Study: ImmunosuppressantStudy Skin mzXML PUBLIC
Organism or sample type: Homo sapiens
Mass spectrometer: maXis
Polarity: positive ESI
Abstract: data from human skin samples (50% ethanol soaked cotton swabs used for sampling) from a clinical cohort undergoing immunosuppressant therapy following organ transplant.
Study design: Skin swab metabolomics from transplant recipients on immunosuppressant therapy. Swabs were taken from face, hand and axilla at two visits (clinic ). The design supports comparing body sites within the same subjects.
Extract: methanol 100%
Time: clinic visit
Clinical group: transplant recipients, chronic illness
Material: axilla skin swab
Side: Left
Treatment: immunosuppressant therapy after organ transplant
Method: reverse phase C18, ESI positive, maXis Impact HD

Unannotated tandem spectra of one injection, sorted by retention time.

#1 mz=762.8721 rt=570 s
mz | 115.0750 | 117.0908 | 175.1326 | 389.2496 | 409.2613 | 438.2878 | 438.7893 | 496.3285 | 505.3344 | 525.8517 | 563.3788 | 621.4192 | 679.4606 | 737.5035
I(rel) | 58 | 73 | 64 | 49 | 47 | 64 | 34 | 43 | 39 | 37 | 46 | 58 | 44 | 100

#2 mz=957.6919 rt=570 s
mz | 87.0452 | 115.0750 | 115.1111 | 117.0904 | 173.1529 | 174.1589 | 175.1322 | 231.1945 | 233.1733 | 307.2473 | 371.2399 | 429.2826 | 785.5460 | 786.0450
I(rel) | 15 | 11 | 16 | 11 | 100 | 21 | 24 | 28 | 16 | 11 | 17 | 13 | 22 | 15

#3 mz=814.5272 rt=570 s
mz | 104.0086 | 173.1517 | 231.2029 | 233.1745 | 369.2574 | 552.3606 | 752.7361 | 785.3730 | 785.5487 | 786.0483 | 786.4549 | 786.5508 | 787.0502 | 811.5613
I(rel) | 4 | 9 | 6 | 4 | 7 | 4 | 4 | 4 | 100 | 94 | 7 | 37 | 14 | 4

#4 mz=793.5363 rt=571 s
mz | 115.1108 | 117.0909 | 147.0225 | 197.0809 | 269.1362 | 317.8678 | 324.9039 | 375.1013 | 520.3383 | 531.3575 | 634.8520 | 791.5162 | 792.0227 | 793.5311
I(rel) | 12 | 8 | 8 | 7 | 8 | 7 | 7 | 7 | 7 | 7 | 8 | 11 | 14 | 100

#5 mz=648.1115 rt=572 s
mz | 115.0750 | 115.1119 | 117.0919 | 173.1534 | 312.2134 | 313.1983 | 369.2621 | 371.2375 | 430.2833 | 445.3054 | 524.3387 | 544.3832 | 621.4199 | 648.1127
I(rel) | 7 | 10 | 9 | 23 | 7 | 7 | 8 | 7 | 8 | 10 | 7 | 6 | 8 | 100

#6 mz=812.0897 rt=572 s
mz | 87.0455 | 117.0907 | 173.1532 | 174.1576 | 231.1949 | 232.1998 | 289.2383 | 371.2411 | 487.3225 | 543.3921 | 785.5461 | 786.0483 | 786.5554 | 795.5400
I(rel) | 15 | 30 | 80 | 16 | 28 | 20 | 18 | 30 | 25 | 15 | 100 | 79 | 18 | 20

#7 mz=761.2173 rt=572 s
mz | 117.0923 | 175.1335 | 233.1732 | 389.2530 | 447.2905 | 448.2981 | 467.8117 | 496.3272 | 505.3338 | 525.3466 | 563.3752 | 621.4138 | 679.4563 | 737.4962
I(rel) | 80 | 74 | 76 | 67 | 62 | 47 | 63 | 55 | 100 | 56 | 66 | 57 | 72 | 68

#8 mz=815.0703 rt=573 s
mz | 115.1120 | 173.1540 | 185.1340 | 214.1522 | 231.1940 | 371.2400 | 387.2739 | 427.3051 | 429.2799 | 487.3178 | 785.5481 | 786.0488 | 786.5499 | 815.0707
I(rel) | 3 | 15 | 4 | 4 | 5 | 4 | 3 | 3 | 5 | 3 | 16 | 9 | 5 | 100

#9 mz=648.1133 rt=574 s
mz | 117.0928 | 173.1541 | 174.1554 | 231.1938 | 371.2393 | 387.2707 | 429.2814 | 437.3168 | 486.3375 | 545.3548 | 621.4272 | 648.1130
I(rel) | 7 | 22 | 6 | 7 | 8 | 5 | 6 | 8 | 5 | 5 | 9 | 100

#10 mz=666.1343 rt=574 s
mz | 117.0912 | 233.1753 | 371.2383 | 389.2491 | 390.2560 | 438.2841 | 447.2909 | 496.3267 | 505.3310 | 525.8466 | 563.3771 | 591.8755 | 621.4094 | 647.4527
I(rel) | 38 | 51 | 57 | 75 | 40 | 40 | 97 | 38 | 38 | 38 | 48 | 52 | 100 | 54

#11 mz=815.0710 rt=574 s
mz | 115.1115 | 117.0907 | 173.1530 | 185.1350 | 214.1531 | 231.1948 | 369.2616 | 371.2402 | 427.3027 | 429.2818 | 487.3221 | 785.5443 | 786.0508 | 815.0705
I(rel) | 4 | 2 | 10 | 2 | 2 | 5 | 1 | 2 | 2 | 3 | 1 | 3 | 1 | 100

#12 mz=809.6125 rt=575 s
mz | 115.1117 | 117.0911 | 173.1532 | 174.1567 | 175.1331 | 214.1538 | 231.1947 | 233.1734 | 289.2375 | 291.2170 | 311.2182 | 371.2385 | 429.2817 | 487.3240
I(rel) | 36 | 28 | 100 | 10 | 16 | 11 | 33 | 25 | 11 | 9 | 10 | 14 | 11 | 8

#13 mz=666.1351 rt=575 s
mz | 87.0452 | 117.0913 | 175.1320 | 331.2061 | 371.2362 | 380.2433 | 389.2533 | 409.2688 | 447.2906 | 505.3358 | 506.3398 | 563.3741 | 621.4140 | 622.4128
I(rel) | 98 | 78 | 48 | 57 | 86 | 48 | 100 | 89 | 96 | 93 | 46 | 98 | 81 | 70

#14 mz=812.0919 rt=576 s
mz | 115.1118 | 117.0911 | 173.1533 | 174.1552 | 175.1331 | 185.1334 | 214.1547 | 231.1950 | 233.1741 | 243.1752 | 289.2364 | 369.2604 | 371.2380 | 429.2815
I(rel) | 46 | 26 | 100 | 11 | 12 | 26 | 22 | 40 | 13 | 10 | 12 | 12 | 17 | 16

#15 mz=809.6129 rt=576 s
mz | 115.1117 | 117.0909 | 173.1535 | 175.1320 | 185.1342 | 214.1552 | 231.1954 | 233.1733 | 243.1751 | 289.2354 | 369.2596 | 371.2400 | 429.2818 | 487.3200
I(rel) | 32 | 33 | 100 | 15 | 11 | 9 | 40 | 21 | 8 | 15 | 9 | 11 | 12 | 7

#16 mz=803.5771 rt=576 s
mz | 115.1122 | 117.0910 | 173.1526 | 174.1572 | 175.1330 | 231.1936 | 233.1745 | 369.2620 | 371.2380 | 387.2738 | 445.3096 | 485.3455 | 486.3495 | 601.4285
I(rel) | 21 | 28 | 100 | 10 | 19 | 32 | 22 | 13 | 16 | 10 | 10 | 12 | 15 | 13

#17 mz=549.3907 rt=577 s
mz | 115.1128 | 117.0915 | 173.1533 | 193.0128 | 231.1944 | 255.1517 | 305.1371 | 311.2177 | 323.1445 | 369.2620 | 371.2386 | 389.2483 | 445.3146 | 505.3279
I(rel) | 42 | 49 | 85 | 100 | 31 | 34 | 44 | 43 | 50 | 54 | 30 | 32 | 38 | 43

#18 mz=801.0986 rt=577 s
mz | 115.0766 | 115.1115 | 117.0908 | 173.1535 | 174.1557 | 175.1306 | 231.1950 | 233.1751 | 289.2334 | 311.2195 | 369.2597 | 371.2436 | 427.3045 | 429.2845
I(rel) | 11 | 36 | 31 | 100 | 17 | 18 | 18 | 25 | 11 | 21 | 10 | 9 | 11 | 13

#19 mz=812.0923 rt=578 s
mz | 115.1119 | 117.0908 | 173.1533 | 174.1565 | 175.1322 | 185.1338 | 214.1544 | 231.1947 | 233.1743 | 243.1756 | 289.2358 | 371.2395 | 429.2813 | 487.3232
I(rel) | 44 | 21 | 100 | 9 | 10 | 20 | 21 | 35 | 14 | 10 | 11 | 13 | 17 | 8

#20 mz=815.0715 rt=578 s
mz | 115.1118 | 117.0915 | 173.1535 | 174.1563 | 185.1335 | 214.1547 | 231.1950 | 243.1745 | 369.2592 | 371.2388 | 429.2812 | 445.3142 | 812.5920 | 815.0721
I(rel) | 3 | 1 | 5 | 1 | 1 | 1 | 2 | 1 | 1 | 1 | 1 | 1 | 1 | 100

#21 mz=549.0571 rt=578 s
mz | 115.1102 | 116.1147 | 117.0893 | 173.1538 | 175.1316 | 255.1576 | 311.2197 | 369.2607 | 427.2997 | 429.2798 | 447.2925 | 505.3286
I(rel) | 64 | 41 | 64 | 100 | 47 | 58 | 62 | 66 | 60 | 73 | 42 | 46

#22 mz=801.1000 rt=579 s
mz | 115.1118 | 117.0909 | 173.1533 | 174.1576 | 175.1324 | 231.1944 | 233.1739 | 291.2173 | 311.2194 | 369.2585 | 371.2411 | 429.2797 | 445.3118 | 601.4255
I(rel) | 36 | 30 | 100 | 11 | 11 | 30 | 17 | 12 | 10 | 8 | 17 | 15 | 9 | 12

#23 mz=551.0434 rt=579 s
mz | 115.1109 | 173.1551 | 311.2191 | 369.2578 | 371.2422 | 427.2993 | 445.3065 | 447.2867 | 551.0434
I(rel) | 4 | 8 | 4 | 4 | 3 | 3 | 2 | 3 | 100

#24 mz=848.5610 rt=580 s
mz | 814.5677 | 815.0701 | 815.4567 | 815.5725 | 815.9819 | 816.0715 | 816.5751 | 817.0684
I(rel) | 100 | 90 | 2 | 50 | 2 | 22 | 8 | 2

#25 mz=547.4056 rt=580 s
mz | 115.1132 | 173.1539 | 313.1971 | 329.2316 | 371.2380 | 427.3003 | 428.3062 | 429.2794 | 445.3095 | 466.3132 | 487.3187 | 505.3369 | 543.3811
I(rel) | 56 | 72 | 55 | 47 | 77 | 88 | 43 | 60 | 63 | 54 | 100 | 69 | 48

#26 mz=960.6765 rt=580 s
mz | 115.1136 | 117.0921 | 173.1521 | 174.1565 | 185.1332 | 214.1545 | 231.1953 | 233.1742 | 243.1779 | 429.2827 | 814.5723 | 957.2035 | 957.7608 | 960.6757
I(rel) | 17 | 6 | 38 | 6 | 7 | 6 | 20 | 8 | 8 | 8 | 5 | 11 | 7 | 100

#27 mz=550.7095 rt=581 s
mz | 117.0914 | 173.1527 | 311.2168 | 369.2563 | 371.2388 | 387.2716 | 427.2966 | 445.3132 | 487.3277 | 550.7093
I(rel) | 6 | 9 | 5 | 6 | 8 | 6 | 4 | 3 | 4 | 100

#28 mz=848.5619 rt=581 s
mz | 99.0826 | 101.0718 | 233.1833 | 814.5688 | 814.9498 | 815.0724 | 815.5717 | 816.0761 | 816.5794 | 817.0628 | 844.5847 | 845.0971
I(rel) | 2 | 3 | 2 | 100 | 2 | 82 | 38 | 20 | 7 | 2 | 2 | 4

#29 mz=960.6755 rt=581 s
mz | 115.1112 | 173.1535 | 174.1572 | 185.1342 | 214.1543 | 231.1939 | 243.1728 | 371.2415 | 429.2801 | 814.5656 | 815.0825 | 957.6900 | 958.2009 | 960.6795
I(rel) | 14 | 39 | 8 | 6 | 9 | 14 | 7 | 6 | 6 | 10 | 7 | 7 | 12 | 100

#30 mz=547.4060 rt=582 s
mz | 117.0901 | 173.1533 | 311.2155 | 371.2398 | 387.2412 | 387.2719 | 389.2525 | 408.2782 | 427.3015 | 429.2778 | 430.2860 | 487.3204 | 503.3494 | 505.3337
I(rel) | 34 | 100 | 19 | 17 | 16 | 31 | 17 | 18 | 18 | 30 | 27 | 34 | 16 | 17

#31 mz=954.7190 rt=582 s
mz | 115.1125 | 116.1128 | 117.0906 | 159.1392 | 173.1534 | 175.1320 | 214.1566 | 231.1940 | 233.1731 | 371.2366 | 429.2801 | 487.3161 | 814.5711 | 815.0647
I(rel) | 41 | 10 | 27 | 11 | 100 | 15 | 13 | 49 | 23 | 16 | 15 | 11 | 13 | 10

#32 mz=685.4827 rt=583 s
mz | 87.0455 | 117.0917 | 175.1330 | 186.1219 | 197.1129 | 233.1755 | 389.2502 | 438.7802 | 447.2971 | 467.8068 | 505.3363 | 516.8552 | 621.4200 | 679.4543
I(rel) | 52 | 100 | 73 | 46 | 41 | 67 | 74 | 48 | 49 | 43 | 59 | 40 | 46 | 49

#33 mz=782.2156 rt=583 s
mz | 117.0909 | 157.1234 | 233.1750 | 255.1542 | 313.2013 | 380.2461 | 389.2473 | 438.2848 | 447.2884 | 496.3372 | 505.3319 | 563.3738 | 621.4073 | 679.4578
I(rel) | 76 | 49 | 59 | 57 | 52 | 54 | 100 | 63 | 51 | 51 | 80 | 60 | 62 | 67

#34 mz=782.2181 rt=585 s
mz | 87.0466 | 117.0907 | 175.1333 | 233.1770 | 447.2945 | 467.3105 | 496.3293 | 505.3334 | 506.3391 | 525.8510 | 554.3820 | 563.3792 | 679.4611 | 738.5103
I(rel) | 51 | 67 | 100 | 63 | 68 | 60 | 90 | 73 | 48 | 60 | 53 | 81 | 47 | 57

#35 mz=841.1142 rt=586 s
mz | 115.1115 | 117.0917 | 173.1535 | 174.1566 | 175.1330 | 185.1336 | 214.1532 | 231.1956 | 233.1747 | 311.2195 | 369.2648 | 371.2402 | 427.3000 | 429.2834
I(rel) | 40 | 24 | 100 | 12 | 18 | 12 | 15 | 51 | 20 | 10 | 10 | 15 | 9 | 15

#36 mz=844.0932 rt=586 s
mz | 115.1120 | 117.0897 | 173.1542 | 185.1347 | 214.1543 | 231.1951 | 243.1763 | 272.1963 | 311.2222 | 369.2620 | 371.2390 | 429.2811 | 814.5693 | 844.0933
I(rel) | 5 | 3 | 12 | 4 | 3 | 6 | 3 | 2 | 2 | 3 | 4 | 4 | 3 | 100

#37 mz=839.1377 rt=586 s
mz | 115.1117 | 117.0914 | 173.1539 | 174.1564 | 175.1340 | 185.1346 | 231.1951 | 233.1756 | 289.2375 | 313.1983 | 347.2771 | 371.2375 | 429.2816 | 487.3257
I(rel) | 34 | 25 | 100 | 18 | 12 | 10 | 47 | 29 | 11 | 9 | 9 | 13 | 19 | 15

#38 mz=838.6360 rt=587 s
mz | 115.1120 | 117.0912 | 173.1533 | 175.1334 | 185.1338 | 214.1538 | 231.1958 | 232.1986 | 233.1745 | 289.2383 | 311.2185 | 371.2414 | 429.2826 | 487.3260
I(rel) | 26 | 23 | 100 | 15 | 8 | 11 | 37 | 7 | 20 | 10 | 8 | 10 | 8 | 8

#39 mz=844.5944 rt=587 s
mz | 115.1119 | 117.0920 | 173.1535 | 174.1566 | 185.1337 | 214.1548 | 231.1961 | 233.1742 | 243.1758 | 289.2391 | 369.2626 | 371.2392 | 429.2835 | 844.5947
I(rel) | 7 | 2 | 12 | 2 | 4 | 4 | 4 | 2 | 2 | 2 | 3 | 4 | 3 | 100

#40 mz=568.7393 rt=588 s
mz | 115.1114 | 117.0891 | 173.1541 | 174.1546 | 311.2204 | 313.1980 | 429.2895 | 445.3124 | 466.3151 | 505.3391 | 563.3732 | 564.3708
I(rel) | 39 | 34 | 95 | 30 | 32 | 32 | 47 | 35 | 29 | 55 | 100 | 37

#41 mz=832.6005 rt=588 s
mz | 115.0770 | 115.1128 | 117.0912 | 173.1537 | 174.1577 | 175.1331 | 231.1945 | 233.1740 | 289.2354 | 369.2568 | 371.2375 | 429.2805 | 430.2830 | 485.3383
I(rel) | 19 | 27 | 50 | 100 | 14 | 17 | 36 | 23 | 15 | 21 | 14 | 11 | 15 | 16

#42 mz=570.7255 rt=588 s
mz | 117.0924 | 173.1553 | 369.2617 | 371.2392 | 387.2768 | 427.2946 | 429.2829 | 486.8307 | 503.3605 | 563.3816 | 570.7250
I(rel) | 6 | 23 | 9 | 9 | 11 | 12 | 6 | 6 | 8 | 10 | 100

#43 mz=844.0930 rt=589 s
mz | 115.1117 | 117.0917 | 173.1535 | 174.1566 | 185.1338 | 214.1547 | 231.1954 | 243.1758 | 369.2623 | 371.2400 | 429.2809 | 487.3241 | 841.6124 | 844.0931
I(rel) | 3 | 1 | 7 | 1 | 2 | 2 | 2 | 1 | 1 | 1 | 1 | 1 | 1 | 100

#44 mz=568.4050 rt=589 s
mz | 115.1124 | 117.0934 | 173.1533 | 185.1354 | 231.1934 | 311.2205 | 313.1990 | 371.2402 | 408.7751 | 429.2847 | 487.3226 | 505.3391 | 563.3793 | 564.3791
I(rel) | 49 | 40 | 100 | 30 | 31 | 32 | 34 | 45 | 36 | 29 | 30 | 40 | 45 | 31

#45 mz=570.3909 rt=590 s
mz | 115.1123 | 173.1519 | 231.1945 | 369.2588 | 371.2381 | 379.2594 | 387.2712 | 427.3020 | 429.2840 | 445.3155 | 485.3442 | 505.3381 | 563.3734 | 570.3900
I(rel) | 4 | 3 | 3 | 4 | 7 | 2 | 3 | 2 | 6 | 3 | 3 | 2 | 4 | 100

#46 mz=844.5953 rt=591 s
mz | 115.1117 | 117.0913 | 173.1537 | 174.1568 | 185.1345 | 214.1548 | 231.1950 | 243.1758 | 369.2607 | 371.2408 | 387.2732 | 429.2818 | 842.1160 | 844.5956
I(rel) | 3 | 2 | 9 | 1 | 3 | 3 | 4 | 1 | 2 | 2 | 1 | 2 | 2 | 100

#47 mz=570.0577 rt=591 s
mz | 115.1123 | 117.0907 | 173.1535 | 231.1935 | 295.8931 | 369.2635 | 371.2427 | 387.2713 | 429.2824 | 445.3128 | 543.3951 | 563.3718 | 570.0577
I(rel) | 3 | 2 | 7 | 3 | 2 | 2 | 4 | 2 | 3 | 2 | 2 | 3 | 100

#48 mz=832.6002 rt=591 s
mz | 115.1120 | 117.0912 | 173.1533 | 174.1574 | 175.1342 | 231.1959 | 233.1760 | 311.2208 | 369.2589 | 371.2392 | 429.2851 | 485.3433 | 487.3219 | 601.4271
I(rel) | 57 | 26 | 100 | 16 | 16 | 41 | 21 | 12 | 15 | 13 | 15 | 12 | 14 | 12

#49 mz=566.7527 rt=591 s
mz | 115.1109 | 117.0914 | 173.1542 | 231.1954 | 311.2195 | 313.2010 | 369.2624 | 371.2392 | 387.2693 | 429.2825 | 445.3151 | 485.3485 | 563.3798
I(rel) | 49 | 61 | 100 | 40 | 29 | 27 | 29 | 42 | 39 | 52 | 47 | 25 | 77

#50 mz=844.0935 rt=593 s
mz | 115.1121 | 117.0911 | 173.1535 | 185.1342 | 214.1548 | 231.1959 | 243.1759 | 289.2379 | 369.2620 | 371.2398 | 429.2818 | 487.3240 | 841.6111 | 844.0943
I(rel) | 2 | 1 | 5 | 2 | 2 | 2 | 1 | 1 | 1 | 1 | 1 | 1 | 1 | 100

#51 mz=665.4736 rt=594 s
mz | 115.1116 | 117.0889 | 173.1543 | 231.1953 | 311.2219 | 313.1994 | 369.2638 | 371.2414 | 399.2708 | 427.3002 | 429.2806 | 487.3225 | 561.4493 | 602.9296
I(rel) | 33 | 45 | 100 | 33 | 25 | 23 | 30 | 27 | 29 | 28 | 32 | 34 | 24 | 24

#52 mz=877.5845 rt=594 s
mz | 101.0709 | 366.2256 | 841.9999 | 843.5897 | 844.0004 | 844.0907 | 844.2579 | 844.3691 | 844.4269 | 844.5939 | 845.0966 | 845.5958 | 874.1144 | 874.6197
I(rel) | 4 | 3 | 4 | 100 | 5 | 94 | 4 | 5 | 4 | 46 | 25 | 4 | 7 | 3

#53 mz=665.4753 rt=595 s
mz | 115.1120 | 117.0900 | 173.1541 | 231.1932 | 255.1591 | 295.8924 | 368.9517 | 371.2367 | 379.7552 | 387.2656 | 399.2689 | 505.3321 | 543.3818 | 563.3798
I(rel) | 53 | 68 | 97 | 100 | 37 | 37 | 53 | 73 | 42 | 39 | 49 | 40 | 37 | 56

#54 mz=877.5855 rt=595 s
mz | 346.9729 | 373.9294 | 606.8623 | 843.5891 | 844.0021 | 844.0901 | 844.1968 | 844.5936 | 845.0926 | 845.5956 | 846.1007 | 873.1135 | 873.6088 | 874.1199
I(rel) | 4 | 3 | 4 | 96 | 3 | 100 | 4 | 43 | 23 | 11 | 5 | 4 | 10 | 6

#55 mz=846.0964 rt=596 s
mz | 843.5917 | 844.0935 | 844.5949
I(rel) | 100 | 96 | 49

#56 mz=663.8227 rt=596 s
mz | 117.0909 | 173.1526 | 174.1591 | 175.1284 | 231.1923 | 256.1628 | 263.9521 | 369.2569 | 371.2408 | 387.2794 | 429.2817 | 436.9440 | 466.8235 | 639.7632
I(rel) | 100 | 96 | 60 | 49 | 69 | 58 | 62 | 51 | 72 | 51 | 71 | 80 | 68 | 56

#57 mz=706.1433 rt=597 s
mz | 117.0939 | 158.9652 | 226.9527 | 332.9727 | 363.9272 | 393.1908 | 409.2710 | 447.2997 | 505.3401 | 595.0483 | 621.4339 | 667.4488 | 690.8201 | 706.1468
I(rel) | 14 | 21 | 50 | 13 | 13 | 12 | 16 | 14 | 15 | 16 | 18 | 14 | 17 | 100
